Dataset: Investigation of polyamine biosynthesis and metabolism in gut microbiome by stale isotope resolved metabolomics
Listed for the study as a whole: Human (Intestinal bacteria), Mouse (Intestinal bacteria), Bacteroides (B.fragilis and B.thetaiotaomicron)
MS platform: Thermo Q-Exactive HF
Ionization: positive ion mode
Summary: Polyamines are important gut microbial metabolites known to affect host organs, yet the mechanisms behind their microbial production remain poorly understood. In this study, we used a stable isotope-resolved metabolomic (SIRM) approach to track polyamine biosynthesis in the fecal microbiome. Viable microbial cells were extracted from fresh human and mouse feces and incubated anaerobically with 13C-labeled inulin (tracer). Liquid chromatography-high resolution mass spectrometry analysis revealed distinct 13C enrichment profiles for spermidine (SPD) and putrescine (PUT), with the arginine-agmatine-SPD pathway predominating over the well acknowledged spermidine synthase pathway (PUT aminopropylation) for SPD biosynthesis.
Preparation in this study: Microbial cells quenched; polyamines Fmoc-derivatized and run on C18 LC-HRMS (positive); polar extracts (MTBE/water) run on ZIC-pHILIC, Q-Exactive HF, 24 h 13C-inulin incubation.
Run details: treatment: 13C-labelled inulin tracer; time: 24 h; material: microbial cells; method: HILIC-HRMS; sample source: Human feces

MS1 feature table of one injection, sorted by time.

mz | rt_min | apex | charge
80.0501 | 17.50 | 2.2e6 | -
60.0452 | 17.50 | 8.3e5 | -
104.0709 | 17.50 | 7.5e5 | -
88.0762 | 17.50 | 4.7e5 | -
102.1246 | 17.50 | 2.3e5 | -
136.0215 | 17.52 | 1.3e6 | -
139.1116 | 17.52 | 7.5e5 | -
122.0813 | 17.52 | 3.6e5 | -
133.0859 | 17.57 | 1.5e6 | -
136.0215 | 17.57 | 1.2e6 | -
60.0452 | 17.57 | 8.8e5 | -
101.0601 | 17.57 | 7.4e5 | 1
74.0971 | 17.63 | 2.8e6 | -
60.0452 | 17.64 | 7.0e5 | -
136.0215 | 17.68 | 1.6e6 | -
74.0971 | 17.69 | 2.7e6 | -
74.0607 | 17.69 | 2.2e6 | -
130.0975 | 17.69 | 3.7e5 | -
74.0607 | 17.71 | 2.4e6 | -
136.0215 | 17.71 | 1.1e6 | -
101.0601 | 17.71 | 6.8e5 | -
104.0709 | 17.71 | 5.8e5 | -
60.0452 | 17.74 | 6.9e5 | -
80.0501 | 17.77 | 2.4e6 | -
73.0655 | 17.77 | 2.4e6 | -
133.0859 | 17.77 | 1.7e6 | -
136.0215 | 17.77 | 1.5e6 | -
88.0762 | 17.77 | 5.4e5 | 1
145.1222 | 17.77 | 3.9e5 | -
122.0812 | 17.77 | 3.5e5 | -
99.0808 | 17.77 | 2.8e5 | -
136.0215 | 17.83 | 1.3e6 | -
130.0974 | 17.83 | 2.2e5 | -
73.0655 | 17.85 | 2.3e6 | -
136.0215 | 17.85 | 1.2e6 | -
60.0452 | 17.85 | 7.5e5 | -
101.0601 | 17.85 | 7.0e5 | -
104.0708 | 17.85 | 6.3e5 | -
88.0762 | 17.85 | 4.2e5 | -
136.0214 | 17.89 | 1.1e6 | -
